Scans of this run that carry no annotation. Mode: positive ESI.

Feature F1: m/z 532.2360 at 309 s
166.091|28 / 168.097|24 / 180.101|69 / 181.105|26 / 216.088|25 / 222.059|59 / 230.118|27 / 248.072|100 / 249.077|37 / 259.111|26 / 272.078|37 / 274.088|60 / 275.089|26 / 327.129|44 / 334.125|35 / 337.105|24 / 338.119|35 / 340.135|26 / 352.133|26 / 367.152|25 / 370.143|26 / 378.151|30 / 396.163|49 / 406.146|25 / 424.152|32 / 425.158|25 / 514.227|38 / 515.223|26

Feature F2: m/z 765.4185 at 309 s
131.083|8 / 133.085|19 / 134.090|8 / 156.077|9 / 165.054|9 / 166.092|16 / 174.088|8 / 177.108|11 / 180.100|17 / 215.138|12 / 218.078|7 / 219.118|8 / 276.152|8 / 326.174|7 / 328.182|9 / 393.202|10 / 437.237|12 / 467.182|7 / 481.260|7 / 518.253|8 / 523.230|8 / 525.287|8 / 569.307|12 / 607.275|12 / 762.408|29 / 762.907|22 / 763.397|10 / 765.413|100

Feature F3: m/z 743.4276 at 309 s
110.069|27 / 111.045|31 / 133.085|100 / 134.087|37 / 155.069|26 / 166.085|46 / 177.112|54 / 180.100|47 / 184.074|28 / 201.107|21 / 210.080|21 / 213.086|24 / 229.155|24 / 243.127|20 / 245.131|26 / 277.085|26 / 303.170|27 / 347.176|23 / 366.088|23 / 379.140|21 / 419.231|22 / 421.224|22 / 431.147|21 / 593.323|22 / 609.325|20 / 723.250|21 / 740.391|37 / 741.372|20

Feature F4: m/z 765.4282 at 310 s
116.073|29 / 123.045|37 / 126.088|31 / 133.085|75 / 157.085|37 / 168.102|33 / 177.110|100 / 180.101|56 / 187.091|30 / 195.052|29 / 195.103|34 / 229.156|30 / 239.149|32 / 349.117|34 / 349.186|50 / 375.197|32 / 384.102|33 / 418.165|35 / 437.235|40 / 481.255|44 / 525.281|53 / 548.270|43 / 607.273|41 / 636.176|33 / 700.383|38 / 732.364|58 / 762.411|33 / 762.907|47

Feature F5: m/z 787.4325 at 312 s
111.047|12 / 133.085|29 / 137.058|9 / 159.081|9 / 166.088|9 / 177.111|20 / 180.100|19 / 192.077|7 / 221.136|8 / 234.129|9 / 287.151|8 / 349.187|13 / 365.160|9 / 375.193|13 / 393.213|8 / 399.120|7 / 414.228|9 / 434.141|7 / 482.273|9 / 569.316|10 / 570.323|8 / 580.075|8 / 655.324|8 / 680.256|8 / 784.429|15 / 784.927|11 / 785.424|17 / 787.428|100

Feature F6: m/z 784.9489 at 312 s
133.085|100 / 153.081|30 / 155.069|38 / 167.098|31 / 177.113|65 / 180.100|49 / 197.127|28 / 199.093|50 / 281.133|30 / 318.102|30 / 327.188|29 / 347.163|28 / 349.185|40 / 375.203|27 / 381.152|27 / 393.211|31 / 415.187|31 / 419.219|27 / 437.231|49 / 438.673|28 / 463.246|31 / 481.263|31 / 482.264|33 / 508.683|27 / 525.289|41 / 569.310|29 / 654.271|28 / 783.273|37

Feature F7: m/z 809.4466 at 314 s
111.044|11 / 120.078|9 / 123.041|10 / 133.087|18 / 155.068|10 / 156.080|9 / 159.092|10 / 175.095|10 / 180.103|20 / 193.111|8 / 197.125|8 / 221.115|8 / 226.113|10 / 230.068|8 / 271.110|9 / 278.118|10 / 297.168|10 / 305.150|8 / 309.088|9 / 344.106|8 / 393.209|13 / 481.263|13 / 504.244|8 / 525.286|15 / 701.395|8 / 806.440|14 / 806.943|9 / 809.442|100

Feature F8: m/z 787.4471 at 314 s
120.079|38 / 133.087|100 / 142.035|40 / 166.087|61 / 177.111|53 / 187.068|41 / 212.137|43 / 221.135|53 / 254.152|57 / 272.133|41 / 274.174|38 / 282.134|42 / 287.142|41 / 305.186|40 / 316.088|41 / 316.115|42 / 371.225|55 / 407.190|38 / 409.130|44 / 419.219|43 / 477.155|49 / 481.258|40 / 503.298|40 / 554.909|47 / 643.283|42 / 669.351|43 / 784.414|61 / 785.420|68

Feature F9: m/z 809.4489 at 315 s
102.070|20 / 122.062|21 / 133.087|69 / 161.107|24 / 177.111|38 / 180.101|61 / 184.076|19 / 196.109|20 / 211.099|23 / 230.129|26 / 235.094|28 / 249.138|22 / 287.140|20 / 343.160|24 / 392.143|30 / 401.145|20 / 433.218|20 / 435.195|21 / 467.200|22 / 479.760|19 / 525.284|25 / 569.303|19 / 595.353|20 / 658.375|25 / 744.754|19 / 768.659|20 / 807.437|23 / 809.446|100

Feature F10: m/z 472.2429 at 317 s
124.078|7 / 126.089|6 / 150.092|6 / 153.057|5 / 156.075|5 / 168.066|21 / 168.103|11 / 171.068|5 / 180.101|100 / 180.136|4 / 181.104|11 / 216.136|4 / 233.128|5 / 245.188|6 / 271.146|5 / 302.152|5 / 303.056|5 / 303.169|15 / 304.171|5 / 316.125|4 / 345.140|5 / 345.180|4 / 346.182|7 / 347.159|15 / 357.217|4 / 470.269|5

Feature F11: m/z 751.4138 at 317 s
136.074|10 / 136.121|5 / 153.054|6 / 167.071|7 / 168.102|9 / 180.102|100 / 181.105|14 / 194.096|7 / 229.096|7 / 240.104|5 / 293.185|17 / 305.185|17 / 306.183|5 / 320.138|11 / 322.159|7 / 329.113|6 / 334.127|7 / 419.199|7 / 430.332|9 / 434.222|6 / 447.233|23 / 448.240|9 / 489.588|5 / 540.176|5 / 596.904|6 / 749.334|6 / 749.387|5 / 751.409|6

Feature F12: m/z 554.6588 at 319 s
120.082|24 / 128.072|20 / 133.086|60 / 133.105|27 / 137.059|31 / 139.040|24 / 142.038|20 / 155.066|24 / 157.092|20 / 162.088|29 / 166.087|29 / 168.100|23 / 171.114|20 / 175.092|20 / 180.102|100 / 181.108|31 / 183.146|23 / 216.032|26 / 224.101|20 / 249.188|26 / 283.138|22 / 296.174|21 / 317.169|20 / 349.185|20 / 390.158|20 / 530.205|28 / 538.171|29 / 552.212|22

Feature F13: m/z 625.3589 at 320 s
180.103|9 / 289.941|5 / 301.154|8 / 303.172|4 / 329.151|8 / 343.165|12 / 344.172|34 / 345.178|6 / 393.974|6 / 394.977|4 / 415.969|5 / 466.233|11 / 467.240|9 / 468.250|81 / 469.252|31 / 470.256|5 / 475.995|5 / 477.991|12 / 502.250|4 / 540.005|13 / 541.010|5 / 558.015|5 / 591.320|5 / 593.334|49 / 594.336|24 / 595.337|4 / 622.029|100 / 623.031|39

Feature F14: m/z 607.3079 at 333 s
120.079|21 / 124.075|17 / 134.063|14 / 137.062|20 / 152.065|15 / 154.087|18 / 160.071|15 / 168.100|25 / 179.017|14 / 180.100|100 / 245.118|18 / 248.075|14 / 255.144|16 / 258.127|16 / 275.135|14 / 301.151|19 / 302.133|17 / 303.170|79 / 304.173|17 / 315.137|20 / 316.132|19 / 336.130|20 / 344.266|15 / 365.107|15 / 421.212|18 / 468.240|19 / 605.154|18 / 605.293|21

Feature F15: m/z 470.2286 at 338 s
123.082|4 / 132.079|4 / 156.075|9 / 173.129|5 / 180.099|6 / 201.123|5 / 317.146|5 / 345.144|100 / 346.149|20 / 347.105|18 / 348.103|4 / 357.151|4 / 429.254|4

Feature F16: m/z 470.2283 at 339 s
60.933|5 / 121.991|6 / 126.094|8 / 131.088|6 / 147.118|6 / 166.047|7 / 175.095|5 / 180.102|11 / 207.058|8 / 207.090|9 / 210.079|8 / 225.100|6 / 234.117|8 / 251.090|6 / 275.171|9 / 284.127|6 / 288.162|7 / 293.123|6 / 301.094|5 / 329.093|6 / 344.156|5 / 345.144|100 / 346.144|24 / 347.105|16 / 347.159|6 / 409.142|6 / 429.266|7 / 468.302|9

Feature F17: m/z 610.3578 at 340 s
168.102|25 / 169.098|13 / 180.059|10 / 180.102|100 / 212.109|11 / 260.118|11 / 293.188|11 / 299.137|10 / 303.170|18 / 304.176|11 / 317.149|13 / 318.149|10 / 357.182|10 / 359.190|12 / 381.175|10 / 399.148|10 / 433.159|11 / 434.156|13 / 445.263|11 / 468.254|14 / 470.265|14 / 511.273|13 / 550.181|11 / 564.233|10 / 587.235|12 / 594.155|16 / 608.332|12 / 610.356|33

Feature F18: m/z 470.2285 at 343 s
180.101|7 / 213.105|4 / 285.128|4 / 299.136|4 / 327.130|4 / 345.144|100 / 346.147|27 / 347.105|17 / 347.146|8

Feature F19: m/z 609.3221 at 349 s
102.065|7 / 124.074|7 / 129.100|6 / 166.083|5 / 180.100|100 / 181.102|12 / 182.075|5 / 218.077|5 / 277.951|5 / 301.153|5 / 301.180|5 / 303.167|33 / 304.173|8 / 305.184|6 / 313.124|6 / 315.167|6 / 317.149|6 / 319.168|10 / 344.181|5 / 347.160|5 / 355.233|5 / 383.219|6 / 400.155|5 / 435.144|5 / 482.223|5 / 486.178|6 / 593.328|5 / 609.318|7

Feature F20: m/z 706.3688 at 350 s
136.075|3 / 147.076|3 / 180.100|20 / 181.104|5 / 182.081|3 / 240.138|4 / 256.123|3 / 276.124|3 / 289.114|6 / 290.123|3 / 303.169|3 / 343.158|3 / 394.190|3 / 400.217|3 / 403.221|3 / 404.216|3 / 411.178|3 / 439.179|8 / 440.176|4 / 454.188|5 / 456.209|6 / 501.243|3 / 564.267|4 / 580.280|3 / 581.292|20 / 582.294|5 / 704.356|12 / 706.371|100

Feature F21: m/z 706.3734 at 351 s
126.089|6 / 152.074|4 / 180.099|45 / 181.102|8 / 273.118|3 / 277.115|3 / 279.132|4 / 284.128|3 / 289.114|8 / 295.128|3 / 305.183|4 / 343.159|5 / 344.169|4 / 376.180|3 / 404.213|16 / 405.217|4 / 411.181|4 / 412.179|3 / 439.183|8 / 454.189|4 / 456.207|7 / 502.263|3 / 581.293|20 / 582.289|10 / 595.335|3 / 704.317|3 / 704.354|8 / 706.371|100

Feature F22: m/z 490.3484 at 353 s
107.085|5 / 123.082|4 / 135.078|31 / 136.082|6 / 145.098|7 / 147.080|12 / 149.094|12 / 159.114|6 / 161.130|30 / 163.111|5 / 173.130|5 / 215.175|6 / 255.209|29 / 256.213|6 / 273.218|100 / 273.260|5 / 274.221|15 / 297.218|4 / 315.229|6 / 383.290|10 / 395.289|7 / 412.317|30 / 413.316|9 / 443.313|25 / 444.315|10 / 472.338|18 / 473.340|14 / 490.347|11

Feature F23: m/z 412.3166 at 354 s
100.079|39 / 134.110|42 / 137.060|51 / 142.082|59 / 143.076|42 / 164.068|66 / 165.152|48 / 166.081|49 / 180.098|100 / 184.056|38 / 192.071|41 / 194.080|47 / 194.109|41 / 201.124|51 / 203.216|38 / 204.955|46 / 206.051|38 / 207.089|50 / 231.189|42 / 237.121|51 / 240.050|38 / 259.100|38 / 285.155|42 / 288.128|38 / 305.198|40 / 324.152|69 / 345.179|45 / 356.112|51

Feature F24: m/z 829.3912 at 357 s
109.074|6 / 120.080|6 / 146.060|7 / 180.101|5 / 222.159|7 / 225.099|5 / 231.116|6 / 250.154|100 / 251.159|12 / 252.159|5 / 265.132|7 / 293.130|6 / 293.180|6 / 305.188|6 / 309.117|5 / 310.122|5 / 310.193|15 / 338.186|19 / 340.185|10 / 356.191|20 / 427.168|5 / 451.236|5 / 474.192|8 / 475.199|6 / 530.252|9 / 577.293|6 / 595.340|7 / 829.390|18

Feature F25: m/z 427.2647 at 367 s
127.117|9 / 145.031|9 / 146.068|9 / 166.084|17 / 168.100|10 / 170.092|13 / 176.086|8 / 180.104|11 / 183.147|8 / 184.103|12 / 188.114|9 / 196.970|9 / 225.132|12 / 226.129|8 / 240.085|8 / 246.077|10 / 255.141|9 / 298.236|9 / 304.115|8 / 336.199|9 / 336.225|12 / 338.163|8 / 353.144|8 / 388.191|9 / 398.303|8 / 412.119|11 / 425.322|12 / 427.264|100

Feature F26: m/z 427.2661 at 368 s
104.061|8 / 142.123|8 / 147.116|19 / 151.087|11 / 157.102|10 / 160.075|8 / 166.086|14 / 168.098|11 / 171.117|12 / 180.101|22 / 192.143|7 / 197.133|12 / 207.087|8 / 217.110|12 / 235.070|8 / 259.059|9 / 273.168|10 / 293.086|7 / 294.152|8 / 303.175|9 / 309.189|8 / 315.155|8 / 355.185|8 / 365.289|7 / 407.160|7 / 411.206|8 / 413.193|9 / 427.265|100

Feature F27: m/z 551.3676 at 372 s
124.085|26 / 126.092|16 / 133.087|40 / 137.064|23 / 138.035|16 / 144.082|35 / 146.071|20 / 152.061|22 / 166.093|69 / 174.076|20 / 177.114|40 / 180.104|50 / 188.102|20 / 189.053|16 / 207.062|21 / 210.121|34 / 223.173|17 / 299.177|31 / 300.188|87 / 301.195|49 / 302.199|19 / 337.177|16 / 419.232|22 / 424.261|17 / 426.284|100 / 427.288|34 / 549.356|28 / 551.371|99

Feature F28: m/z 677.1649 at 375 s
102.068|34 / 115.077|12 / 117.093|13 / 124.081|35 / 133.086|100 / 134.088|16 / 137.061|11 / 144.079|10 / 146.095|22 / 155.099|22 / 159.103|11 / 168.107|10 / 173.130|9 / 177.112|41 / 180.103|29 / 182.059|10 / 188.102|9 / 196.080|9 / 199.125|10 / 210.119|10 / 212.135|8 / 221.138|9 / 287.150|7 / 300.156|9 / 303.174|8 / 331.123|9 / 382.216|8 / 644.334|8

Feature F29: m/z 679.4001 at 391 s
102.065|66 / 113.058|11 / 115.073|8 / 124.078|30 / 133.084|100 / 134.089|10 / 137.063|7 / 144.074|31 / 146.091|31 / 151.060|6 / 152.054|11 / 155.096|18 / 166.087|26 / 168.105|9 / 174.071|7 / 175.087|7 / 177.110|54 / 180.100|10 / 188.097|22 / 199.121|8 / 201.108|6 / 210.111|6 / 221.134|11 / 240.108|7 / 243.114|6 / 254.146|6 / 265.162|8 / 276.154|9

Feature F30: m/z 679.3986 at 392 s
102.066|78 / 113.060|13 / 124.078|58 / 131.066|13 / 133.083|100 / 142.085|12 / 144.075|39 / 146.090|34 / 155.097|17 / 166.085|29 / 168.101|15 / 175.082|12 / 177.109|80 / 180.098|15 / 192.081|12 / 199.120|15 / 204.067|11 / 221.134|17 / 222.146|14 / 232.122|20 / 254.134|13 / 266.133|11 / 287.136|13 / 303.163|19 / 361.279|14 / 362.281|16 / 379.289|15 / 434.260|11

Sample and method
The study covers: Homo sapiens, Rattus norvegicus
Acquired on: maXis
Preparation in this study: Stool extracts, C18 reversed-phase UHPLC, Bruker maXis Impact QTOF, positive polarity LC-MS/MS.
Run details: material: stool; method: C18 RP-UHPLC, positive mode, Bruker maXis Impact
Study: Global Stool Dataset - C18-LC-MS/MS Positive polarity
